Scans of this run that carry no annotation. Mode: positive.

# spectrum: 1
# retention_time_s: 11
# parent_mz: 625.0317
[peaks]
269.938[2],
289.944[2],
331.955[3],
351.961[3],
353.958[2],
393.970[5],
413.977[4],
415.970[3],
455.987[3],
457.986[2],
475.993[4],
477.988[7],
478.995[2],
540.005[15],
541.009[4],
558.016[6],
622.028[100],
623.031[37]
//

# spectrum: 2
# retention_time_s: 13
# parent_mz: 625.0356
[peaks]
289.945[2],
331.953[2],
333.950[1],
351.962[2],
393.970[4],
413.976[2],
415.973[3],
455.986[4],
457.984[1],
475.994[4],
477.988[7],
478.989[1],
540.006[16],
541.007[4],
558.016[6],
559.016[2],
622.028[100],
623.031[35]
//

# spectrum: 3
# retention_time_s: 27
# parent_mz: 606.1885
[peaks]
101.024[2],
103.039[3],
113.024[5],
126.078[9],
128.046[15],
131.035[3],
136.063[5],
137.070[2],
141.017[9],
159.029[5],
172.072[100],
173.074[6],
217.118[5],
241.084[2],
346.086[2],
348.103[87],
349.105[12],
350.110[4]
//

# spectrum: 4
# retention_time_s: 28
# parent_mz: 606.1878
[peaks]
85.029[2],
126.079[15],
127.083[2],
128.045[12],
131.035[4],
136.063[6],
137.050[2],
137.075[4],
141.018[6],
159.029[8],
172.073[100],
173.076[10],
187.075[2],
217.119[9],
226.122[2],
348.104[82],
349.102[11],
350.107[5]
//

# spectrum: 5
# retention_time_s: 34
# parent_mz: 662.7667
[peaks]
121.027[18],
126.055[26],
138.053[18],
167.036[38],
179.035[17],
186.077[37],
189.124[31],
196.062[22],
197.045[31],
204.086[40],
215.057[16],
232.082[15],
256.081[20],
270.145[27],
274.092[100],
275.092[19],
292.104[43],
377.202[19]
//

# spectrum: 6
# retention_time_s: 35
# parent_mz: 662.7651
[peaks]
121.028[32],
126.055[20],
167.034[16],
179.037[14],
186.076[32],
189.123[21],
196.059[10],
197.045[33],
204.087[31],
214.069[15],
256.083[26],
270.146[18],
274.093[100],
288.154[15],
292.101[36],
359.190[10],
366.139[10],
377.205[12]
//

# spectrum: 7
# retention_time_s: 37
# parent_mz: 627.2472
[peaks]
126.055[34],
138.056[36],
144.064[28],
167.036[22],
172.072[20],
186.078[24],
196.063[19],
197.045[31],
204.087[67],
214.074[23],
215.055[21],
256.082[19],
274.093[100],
275.096[18],
292.104[23],
306.165[24],
366.138[18],
624.035[50]
//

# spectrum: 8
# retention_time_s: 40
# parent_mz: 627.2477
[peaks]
121.028[18],
126.053[24],
138.055[20],
150.056[17],
167.033[32],
168.065[16],
179.033[20],
186.077[31],
189.087[22],
197.044[43],
204.087[51],
214.071[15],
256.082[15],
274.093[100],
292.102[35],
306.163[16],
624.033[20],
625.039[18]
//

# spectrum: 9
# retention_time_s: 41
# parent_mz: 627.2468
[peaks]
121.029[28],
126.055[32],
138.053[21],
144.067[19],
151.061[14],
167.034[33],
168.066[16],
179.035[26],
186.077[47],
189.087[18],
197.044[33],
204.087[45],
215.056[21],
256.082[16],
274.092[100],
292.103[23],
306.163[13],
624.030[23]
//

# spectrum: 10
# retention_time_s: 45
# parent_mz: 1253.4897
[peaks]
126.055[13],
186.076[22],
189.086[22],
204.087[100],
205.092[9],
274.093[70],
292.103[47],
293.105[10],
306.165[46],
366.140[12],
495.179[60],
509.247[24],
657.236[22],
800.338[23],
801.342[9],
948.324[12],
962.393[8],
1253.488[13]
//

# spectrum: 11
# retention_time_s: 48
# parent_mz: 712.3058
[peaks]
121.028[20],
126.056[16],
167.033[50],
186.077[17],
196.062[20],
197.046[32],
204.087[18],
215.055[14],
232.081[19],
238.073[13],
256.082[17],
274.092[100],
275.097[16],
292.103[32],
476.281[68],
477.284[19],
679.361[83],
680.365[35]
//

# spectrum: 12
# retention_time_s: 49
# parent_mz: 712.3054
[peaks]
121.028[18],
126.054[11],
138.054[13],
167.033[29],
179.034[17],
186.078[16],
197.045[31],
204.087[14],
214.071[11],
215.056[11],
256.082[13],
259.142[11],
274.092[100],
275.096[13],
292.104[27],
476.281[48],
679.358[66],
680.363[30]
//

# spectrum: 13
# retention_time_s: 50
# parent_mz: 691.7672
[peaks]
121.026[16],
126.056[17],
138.058[13],
167.034[37],
179.034[13],
196.062[12],
197.046[27],
201.124[19],
204.087[44],
215.054[23],
217.119[15],
219.135[27],
256.082[12],
274.093[100],
292.101[42],
300.116[18],
417.196[15],
435.207[37]
//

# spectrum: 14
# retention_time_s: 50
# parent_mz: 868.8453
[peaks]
121.028[12],
151.039[11],
167.035[24],
179.034[16],
197.045[11],
204.085[19],
214.072[10],
215.055[19],
256.083[18],
274.093[100],
275.094[12],
292.103[31],
555.241[14],
573.250[30],
574.256[11],
603.297[15],
789.360[32],
790.361[14]
//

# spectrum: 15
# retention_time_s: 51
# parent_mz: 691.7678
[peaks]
121.029[29],
126.054[18],
167.034[29],
186.077[33],
196.060[12],
197.044[39],
204.088[45],
214.070[18],
215.055[14],
217.119[15],
219.135[31],
256.081[21],
274.092[100],
292.102[49],
300.118[15],
399.181[14],
417.199[13],
435.207[27]
//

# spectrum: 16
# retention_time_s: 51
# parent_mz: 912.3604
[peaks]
121.028[10],
167.035[17],
186.077[16],
197.045[20],
199.108[9],
204.087[22],
214.069[9],
215.055[8],
217.118[11],
232.084[9],
274.092[100],
275.094[20],
292.103[32],
642.271[19],
660.283[23],
661.276[11],
876.392[28],
877.394[12]
//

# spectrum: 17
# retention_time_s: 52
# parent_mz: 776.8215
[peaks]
126.053[18],
167.035[21],
186.079[13],
196.061[14],
197.045[32],
204.089[34],
214.074[23],
215.051[13],
232.081[14],
256.085[24],
274.093[100],
275.097[15],
292.102[42],
399.189[29],
417.189[19],
498.259[16],
516.260[21],
605.310[33]
//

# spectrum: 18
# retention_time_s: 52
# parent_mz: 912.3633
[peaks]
167.034[22],
179.035[10],
186.076[13],
196.061[13],
197.047[27],
204.087[26],
217.117[10],
256.082[11],
274.092[100],
275.094[13],
292.102[33],
369.177[11],
624.261[10],
642.273[9],
643.270[9],
660.285[25],
876.390[27],
877.397[16]
//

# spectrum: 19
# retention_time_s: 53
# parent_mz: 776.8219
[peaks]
151.041[13],
167.035[29],
172.060[11],
179.034[13],
186.079[11],
197.045[20],
204.088[30],
229.120[11],
270.145[12],
274.092[100],
275.097[22],
292.105[28],
377.206[12],
399.189[23],
498.255[12],
516.266[15],
605.312[35],
606.318[17]
//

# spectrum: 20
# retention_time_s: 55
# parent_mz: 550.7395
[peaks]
103.039[17],
121.028[19],
126.054[29],
138.055[33],
144.067[29],
156.033[18],
167.035[20],
179.033[20],
196.059[20],
197.045[27],
204.090[28],
212.102[27],
215.139[100],
216.143[17],
274.088[43],
292.105[36],
427.218[17],
444.247[35]
//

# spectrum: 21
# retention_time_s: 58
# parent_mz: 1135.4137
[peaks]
126.054[12],
138.055[33],
144.062[11],
167.033[15],
168.066[27],
186.076[14],
197.046[13],
204.087[76],
215.057[11],
256.079[12],
274.093[100],
275.094[24],
292.103[77],
293.102[10],
366.138[87],
367.140[15],
528.188[12],
657.236[16]
//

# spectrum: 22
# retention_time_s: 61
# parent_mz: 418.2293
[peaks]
99.056[10],
117.069[10],
124.039[21],
136.079[11],
142.126[16],
143.118[23],
145.061[29],
146.058[11],
170.044[41],
173.088[10],
173.994[10],
187.070[18],
187.109[14],
187.145[100],
201.134[10],
204.100[22],
215.137[26],
330.171[15]
//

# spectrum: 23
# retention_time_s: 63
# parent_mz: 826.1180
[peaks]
126.052[2],
144.082[2],
146.058[4],
159.057[2],
159.094[2],
188.072[54],
189.074[7],
190.079[2],
204.084[2],
205.099[13],
206.103[2],
274.087[2],
313.161[2],
455.993[2],
540.007[2],
622.028[100],
623.031[20],
624.036[2]
//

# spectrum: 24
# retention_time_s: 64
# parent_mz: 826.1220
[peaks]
146.024[2],
146.061[4],
179.034[2],
188.071[46],
189.075[3],
204.084[3],
205.099[10],
206.102[2],
215.141[2],
274.096[2],
477.977[2],
539.917[2],
540.005[3],
622.027[100],
622.126[3],
623.032[15],
624.037[4],
668.171[2]
//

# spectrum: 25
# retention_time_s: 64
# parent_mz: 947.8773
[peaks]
126.055[7],
147.018[6],
163.063[8],
186.077[10],
196.063[6],
197.047[13],
204.086[15],
217.115[6],
256.080[7],
274.091[100],
275.096[16],
292.100[20],
293.113[6],
366.136[8],
387.188[6],
447.195[6],
603.300[9],
731.323[9]
//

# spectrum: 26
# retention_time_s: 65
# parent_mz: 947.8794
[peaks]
126.055[11],
167.036[9],
168.067[13],
182.046[11],
197.047[18],
204.088[27],
215.056[11],
238.071[10],
256.085[10],
274.092[100],
275.095[9],
292.102[20],
310.106[9],
366.135[9],
603.254[8],
731.326[14],
732.329[13],
855.798[8]
//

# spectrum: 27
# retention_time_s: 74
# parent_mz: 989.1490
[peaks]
106.064[9],
138.058[8],
147.092[11],
148.080[6],
151.087[16],
174.059[15],
175.087[23],
191.087[7],
209.094[6],
259.076[6],
279.114[17],
307.111[32],
308.114[10],
324.138[100],
325.139[13],
368.126[20],
369.126[7],
743.128[6]
//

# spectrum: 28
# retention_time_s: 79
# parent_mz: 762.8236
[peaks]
167.035[21],
179.034[30],
197.047[43],
204.084[28],
213.120[17],
232.083[37],
256.081[27],
270.142[17],
274.093[100],
290.170[16],
292.100[22],
324.139[22],
366.136[25],
424.225[16],
442.224[15],
460.239[20],
577.316[52],
578.310[18]
//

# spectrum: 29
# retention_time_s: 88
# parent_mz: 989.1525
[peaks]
106.064[7],
147.091[6],
151.087[12],
160.045[8],
174.060[16],
175.088[19],
189.072[11],
191.086[10],
192.065[5],
279.117[13],
306.130[8],
307.111[36],
308.114[12],
324.137[100],
325.140[19],
368.128[17],
369.130[8],
370.121[7]
//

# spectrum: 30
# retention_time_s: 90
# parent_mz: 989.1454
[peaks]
106.064[8],
151.086[9],
160.043[7],
174.059[11],
175.085[18],
189.070[9],
191.085[9],
209.093[8],
261.107[7],
279.118[12],
289.099[5],
307.110[41],
308.113[12],
324.139[100],
325.141[21],
326.133[7],
368.127[26],
369.130[7]
//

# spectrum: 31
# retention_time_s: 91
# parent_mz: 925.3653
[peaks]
151.088[14],
160.046[12],
174.061[14],
204.088[42],
274.094[24],
279.119[16],
292.102[14],
306.165[17],
307.110[24],
318.162[13],
324.137[100],
325.141[26],
326.138[14],
366.142[14],
368.128[38],
528.310[15],
534.280[35],
535.270[21]
//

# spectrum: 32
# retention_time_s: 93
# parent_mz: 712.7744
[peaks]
121.031[31],
138.057[34],
144.064[23],
167.036[31],
179.035[45],
182.047[21],
197.043[32],
204.088[30],
215.061[29],
219.135[31],
238.073[39],
257.080[19],
274.092[100],
275.095[20],
292.103[33],
316.102[50],
324.138[21],
334.108[19]
//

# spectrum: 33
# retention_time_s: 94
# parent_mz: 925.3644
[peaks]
106.065[14],
168.066[14],
174.060[16],
175.085[18],
186.073[17],
189.071[14],
191.088[16],
204.085[32],
229.115[18],
274.091[41],
292.102[37],
307.111[27],
324.138[100],
325.143[24],
368.127[38],
495.182[20],
534.275[45],
535.281[16]
//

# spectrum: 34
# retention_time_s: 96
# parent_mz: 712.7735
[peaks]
121.028[17],
126.055[18],
138.055[23],
167.035[27],
179.035[39],
186.077[16],
196.060[18],
197.046[36],
204.086[33],
214.072[16],
219.135[24],
238.072[16],
256.081[15],
274.093[100],
292.102[19],
316.102[64],
334.111[19],
435.205[46]
//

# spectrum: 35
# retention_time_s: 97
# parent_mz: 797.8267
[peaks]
121.028[20],
167.032[24],
179.035[24],
182.048[15],
186.077[22],
196.062[16],
197.045[39],
204.088[26],
229.118[19],
274.093[100],
292.104[29],
316.101[47],
334.111[23],
399.185[26],
417.198[17],
498.250[14],
516.260[23],
605.312[36]
//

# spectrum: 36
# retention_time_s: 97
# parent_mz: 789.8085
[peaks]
121.029[14],
138.056[14],
167.034[24],
179.034[17],
186.077[26],
196.061[14],
197.045[26],
204.087[20],
215.054[9],
227.104[23],
274.092[100],
275.095[20],
292.103[32],
344.182[67],
345.184[19],
431.212[11],
631.292[41],
632.292[15]
//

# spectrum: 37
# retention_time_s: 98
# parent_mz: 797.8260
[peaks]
121.029[16],
167.036[30],
179.034[40],
186.076[21],
196.059[18],
197.044[29],
204.086[27],
214.072[19],
256.081[16],
270.148[17],
274.092[100],
292.102[19],
316.102[46],
334.113[20],
399.187[24],
417.197[17],
516.264[25],
605.312[43]
//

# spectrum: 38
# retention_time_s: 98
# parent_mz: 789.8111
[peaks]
138.057[17],
167.033[34],
179.034[16],
197.045[22],
204.089[32],
215.059[16],
227.102[21],
232.082[14],
274.092[100],
276.100[15],
292.104[39],
324.138[19],
344.183[52],
345.185[21],
431.216[23],
496.195[15],
631.291[34],
632.296[18]
//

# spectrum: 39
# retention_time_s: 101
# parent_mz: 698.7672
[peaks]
121.029[17],
138.056[10],
167.034[27],
179.034[11],
186.076[17],
196.061[11],
197.045[32],
203.103[13],
204.087[23],
214.071[13],
232.083[11],
247.111[19],
256.081[14],
274.092[100],
275.095[14],
292.102[26],
316.132[22],
449.204[23]
//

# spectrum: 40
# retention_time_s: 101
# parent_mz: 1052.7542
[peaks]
126.055[8],
138.056[10],
144.065[13],
167.035[13],
186.077[20],
196.061[7],
197.045[15],
204.087[53],
205.091[7],
232.081[6],
256.082[8],
274.091[100],
275.092[11],
276.101[6],
292.104[51],
293.106[9],
366.139[18],
495.179[12]
//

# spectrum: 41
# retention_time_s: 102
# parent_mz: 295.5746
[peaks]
91.053[41],
106.065[52],
114.037[100],
118.065[42],
119.046[18],
120.011[19],
120.080[64],
130.063[22],
136.023[18],
136.076[40],
145.077[30],
146.059[21],
151.983[17],
157.074[26],
160.044[78],
173.072[27],
174.052[18],
201.067[36]
//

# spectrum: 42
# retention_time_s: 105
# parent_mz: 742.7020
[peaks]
83.049[21],
100.074[67],
100.110[64],
118.086[57],
127.040[19],
134.096[12],
138.056[17],
144.102[100],
151.079[13],
160.043[12],
185.126[22],
204.086[16],
209.078[17],
274.092[28],
276.017[13],
299.172[13],
329.075[12],
448.203[12]
//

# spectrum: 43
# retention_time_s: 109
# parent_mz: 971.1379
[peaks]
106.065[24],
160.043[14],
164.053[2],
174.056[16],
175.058[1],
191.082[2],
192.049[19],
193.052[2],
211.072[3],
218.027[1],
305.099[2],
333.090[3],
350.117[28],
351.119[5],
352.114[2],
622.028[100],
623.031[12],
624.032[2]
//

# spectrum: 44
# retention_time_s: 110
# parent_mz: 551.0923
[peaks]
106.065[98],
146.060[18],
160.043[61],
173.072[13],
174.056[23],
191.082[74],
201.066[38],
249.069[32],
259.072[39],
267.081[25],
277.064[25],
278.049[33],
294.090[13],
295.075[26],
312.101[100],
313.103[16],
333.091[96],
334.093[17]
//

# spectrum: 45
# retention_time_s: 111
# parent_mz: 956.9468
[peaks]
121.027[7],
126.055[6],
167.035[13],
179.035[7],
186.077[13],
197.044[12],
204.087[23],
214.072[5],
215.057[5],
215.139[10],
256.082[8],
274.092[100],
275.096[13],
292.103[32],
312.098[5],
495.181[5],
751.435[11],
752.427[5]
//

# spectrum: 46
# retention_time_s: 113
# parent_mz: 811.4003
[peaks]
126.055[34],
138.055[16],
144.065[18],
167.034[27],
179.035[15],
186.077[39],
197.045[27],
204.087[65],
211.145[15],
214.071[12],
215.140[32],
256.082[14],
274.092[100],
275.095[17],
292.103[34],
308.197[18],
751.433[24],
752.439[13]
//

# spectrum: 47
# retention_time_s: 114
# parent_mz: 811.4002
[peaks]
126.055[32],
138.055[20],
144.067[19],
167.035[27],
183.149[15],
186.076[40],
197.045[32],
204.087[69],
215.140[36],
256.081[17],
274.092[100],
284.123[17],
292.103[36],
315.166[83],
383.191[19],
496.275[18],
751.431[32],
752.438[14]
//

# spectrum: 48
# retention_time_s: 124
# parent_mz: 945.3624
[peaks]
114.037[2],
160.043[100],
161.045[9],
162.040[3],
191.082[12],
192.085[2],
337.253[5],
350.116[43],
351.119[9],
352.116[2],
462.266[22],
463.269[6],
464.267[2],
480.276[12],
481.281[3],
498.287[5],
499.291[2],
865.408[2]
//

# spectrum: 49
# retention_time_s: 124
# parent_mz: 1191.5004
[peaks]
337.252[11],
462.268[100],
463.270[29],
464.269[7],
480.277[68],
481.280[17],
482.278[5],
498.287[61],
499.290[16],
500.289[4],
516.300[14],
517.301[5],
995.571[4],
1013.579[11],
1014.580[7],
1031.588[10],
1032.591[8],
1111.545[8]
//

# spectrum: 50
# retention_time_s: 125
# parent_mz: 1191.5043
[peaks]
337.252[11],
462.267[100],
463.271[25],
464.268[9],
480.277[67],
481.280[21],
482.276[5],
498.287[64],
499.291[17],
500.288[6],
516.298[15],
517.299[5],
1013.577[11],
1014.578[8],
1031.586[11],
1032.590[8],
1111.543[8],
1112.549[5]
//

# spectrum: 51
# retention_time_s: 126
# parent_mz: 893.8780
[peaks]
126.021[5],
208.062[4],
227.142[5],
301.117[7],
319.241[9],
337.251[24],
338.256[9],
352.159[4],
462.266[100],
463.269[34],
464.267[11],
480.276[50],
481.234[3],
481.279[15],
482.278[4],
498.286[30],
499.289[8],
516.297[5]
//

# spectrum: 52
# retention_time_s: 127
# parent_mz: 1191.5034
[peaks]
126.021[26],
337.252[18],
355.268[15],
367.093[13],
450.268[16],
462.262[61],
463.268[60],
464.275[16],
480.276[100],
481.281[75],
482.278[44],
498.290[33],
514.211[14],
539.263[15],
672.337[13],
674.288[14],
676.338[15],
1032.588[14]
//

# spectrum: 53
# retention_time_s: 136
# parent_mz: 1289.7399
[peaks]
319.241[8],
337.254[12],
338.262[12],
462.266[100],
463.270[30],
464.271[22],
480.276[67],
481.283[33],
482.284[12],
496.266[8],
498.286[63],
499.293[16],
500.293[7],
516.301[35],
539.274[8],
1031.589[25],
1032.589[16],
1033.592[13]
//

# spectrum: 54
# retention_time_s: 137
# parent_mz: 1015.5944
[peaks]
319.239[5],
320.244[3],
337.252[22],
338.257[6],
462.267[100],
463.268[37],
464.268[18],
465.269[6],
478.261[6],
479.265[4],
480.275[43],
481.281[10],
482.276[8],
497.270[4],
498.285[15],
499.287[7],
500.293[4],
516.296[7]
//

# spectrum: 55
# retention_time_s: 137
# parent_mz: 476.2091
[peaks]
122.025[42],
131.084[19],
145.102[22],
147.081[22],
161.042[21],
162.023[26],
193.102[19],
195.117[83],
196.120[51],
209.134[21],
211.113[22],
249.163[71],
251.176[64],
252.183[27],
267.174[100],
268.176[20],
281.135[23],
297.186[33]
//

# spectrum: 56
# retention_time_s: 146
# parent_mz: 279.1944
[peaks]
91.054[42],
105.070[55],
115.053[18],
117.070[65],
129.070[21],
155.085[31],
178.078[33],
179.085[42],
191.086[100],
192.091[32],
193.101[17],
203.087[33],
204.093[40],
205.101[52],
218.109[65],
219.113[18],
233.132[48],
234.135[14]
//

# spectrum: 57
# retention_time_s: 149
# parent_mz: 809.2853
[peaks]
205.096[8],
255.109[7],
283.106[4],
285.121[6],
286.131[4],
297.126[5],
299.139[100],
300.141[16],
301.122[10],
317.113[9],
327.139[10],
411.153[10],
429.169[6],
515.223[7],
585.172[6],
587.190[7],
603.183[8],
809.285[47]
//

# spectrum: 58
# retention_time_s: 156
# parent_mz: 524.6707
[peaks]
106.065[34],
114.037[22],
160.043[100],
161.046[8],
162.039[7],
163.084[7],
165.091[13],
173.072[14],
191.083[9],
201.067[21],
208.106[12],
213.065[10],
217.063[7],
218.027[7],
259.072[23],
287.087[8],
333.090[38],
334.097[8]
//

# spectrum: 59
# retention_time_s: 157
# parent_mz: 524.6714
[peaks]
106.064[36],
114.037[47],
146.060[9],
160.043[100],
161.046[11],
163.086[9],
173.071[18],
191.083[10],
201.067[38],
213.067[18],
217.064[10],
241.060[8],
248.104[9],
259.071[27],
287.081[8],
333.091[33],
334.092[9],
411.287[20]
//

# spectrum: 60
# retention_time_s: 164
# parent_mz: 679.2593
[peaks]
115.038[19],
187.085[12],
188.071[25],
205.096[17],
233.090[19],
238.074[11],
287.135[14],
297.086[21],
315.134[100],
316.135[15],
329.113[86],
330.117[21],
341.113[11],
457.160[29],
501.356[16],
503.362[12],
529.208[12],
601.236[14]
//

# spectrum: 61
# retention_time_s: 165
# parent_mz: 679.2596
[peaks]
115.038[25],
188.072[34],
205.096[17],
233.092[24],
297.087[18],
305.112[14],
315.136[60],
316.136[16],
329.112[100],
330.118[25],
341.109[11],
425.134[17],
457.162[36],
458.163[17],
475.175[11],
511.201[16],
529.207[13],
601.223[11]
//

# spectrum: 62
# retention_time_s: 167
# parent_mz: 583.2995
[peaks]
148.077[4],
149.097[5],
160.043[7],
175.146[4],
176.107[11],
184.072[6],
190.121[6],
191.128[5],
217.032[4],
218.154[100],
219.160[20],
220.162[6],
235.098[4],
366.148[7],
392.219[4],
397.312[4],
558.022[5],
581.322[5]
//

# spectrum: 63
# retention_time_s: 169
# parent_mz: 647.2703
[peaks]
115.038[12],
136.078[10],
151.120[11],
181.087[10],
187.111[10],
253.197[13],
255.114[19],
285.124[10],
285.182[10],
286.129[9],
299.138[100],
300.143[11],
301.115[11],
313.149[10],
315.129[10],
327.131[13],
443.180[12],
647.270[21]
//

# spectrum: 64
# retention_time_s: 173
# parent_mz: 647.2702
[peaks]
190.088[11],
205.098[9],
207.112[4],
255.114[10],
285.124[7],
286.132[6],
299.140[100],
300.142[18],
301.119[11],
327.134[9],
329.149[7],
331.129[4],
413.172[4],
441.165[17],
442.168[7],
443.181[14],
444.186[4],
647.269[31]
//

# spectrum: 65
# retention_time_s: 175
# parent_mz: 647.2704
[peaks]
115.039[5],
190.087[7],
205.097[7],
255.113[12],
271.107[4],
285.124[4],
286.130[6],
299.140[100],
300.143[17],
301.118[9],
327.133[12],
329.150[6],
413.170[6],
441.165[12],
442.170[4],
443.180[12],
444.184[4],
647.269[25]
//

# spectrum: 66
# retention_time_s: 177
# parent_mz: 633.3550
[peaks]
95.083[16],
122.026[22],
130.050[33],
131.083[16],
132.088[17],
133.103[18],
135.113[16],
141.020[21],
144.102[34],
145.099[19],
147.117[17],
149.098[16],
157.101[16],
159.117[15],
213.161[16],
227.139[20],
631.336[20],
633.355[100]
//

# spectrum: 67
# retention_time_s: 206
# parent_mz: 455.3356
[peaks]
84.071[8],
95.046[8],
95.085[8],
97.096[8],
109.105[13],
117.069[8],
135.107[8],
147.112[8],
180.061[8],
201.163[9],
237.109[8],
239.236[8],
257.250[21],
282.282[15],
312.259[9],
313.275[100],
314.278[39],
364.212[8]
//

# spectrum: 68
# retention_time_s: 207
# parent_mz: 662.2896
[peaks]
190.088[10],
205.099[6],
255.115[12],
299.105[8],
299.137[7],
300.146[8],
301.117[6],
301.154[7],
313.154[100],
314.159[29],
341.154[11],
342.154[9],
427.186[9],
455.183[10],
457.195[11],
458.194[9],
529.242[7],
662.291[7]
//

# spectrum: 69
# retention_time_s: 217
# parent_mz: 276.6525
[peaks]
104.107[41],
112.992[12],
118.917[29],
124.999[20],
131.003[19],
136.932[38],
149.014[11],
154.944[18],
162.947[22],
167.022[16],
180.956[20],
184.074[100],
190.963[48],
192.957[20],
198.967[21],
214.969[15],
216.979[55],
228.979[40]
//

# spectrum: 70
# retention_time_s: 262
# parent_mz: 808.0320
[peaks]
83.081[5],
86.072[5],
86.095[4],
104.107[36],
105.111[7],
112.119[4],
146.983[10],
184.075[27],
341.304[10],
487.277[100],
488.276[32],
489.272[7],
507.358[5],
513.779[4],
546.353[82],
547.357[25],
621.481[7],
627.534[7]
//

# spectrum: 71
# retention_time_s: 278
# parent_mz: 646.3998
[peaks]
162.998[2],
165.092[5],
166.093[1],
167.095[1],
181.009[1],
187.074[1],
199.022[14],
451.353[1],
468.359[2],
469.365[100],
470.368[41],
471.369[6],
627.390[4],
628.384[1],
643.999[1],
646.398[7]
//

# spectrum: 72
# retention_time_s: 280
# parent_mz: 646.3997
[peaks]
126.059[1],
163.000[1],
165.089[2],
166.075[1],
166.096[4],
167.096[2],
181.012[2],
184.075[2],
199.022[17],
200.027[2],
305.277[1],
468.359[5],
469.364[100],
470.367[38],
471.372[9],
627.381[5],
644.012[2],
646.398[5]
//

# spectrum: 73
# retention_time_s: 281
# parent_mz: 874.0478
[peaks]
185.099[19],
211.147[19],
228.133[22],
256.130[47],
296.199[45],
327.204[28],
369.216[72],
370.215[33],
381.248[46],
382.249[18],
426.271[27],
468.282[100],
469.285[30],
537.338[26],
622.391[22],
626.427[21],
695.407[47],
794.478[19]
//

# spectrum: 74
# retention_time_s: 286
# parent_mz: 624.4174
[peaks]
165.092[39],
166.096[3],
287.948[1],
289.941[2],
290.929[1],
331.955[2],
351.959[2],
373.964[2],
393.971[5],
415.972[2],
455.986[4],
457.978[1],
475.995[4],
477.990[5],
478.988[1],
540.006[14],
558.018[6],
622.029[100]
//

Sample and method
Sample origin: Mus musculus
Acquired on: impact
Run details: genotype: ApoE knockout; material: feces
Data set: ApoE-Knockout Mice Hypoxia Antibiotics
Tags: Fecal, Mouse, Hypoxia
MassIVE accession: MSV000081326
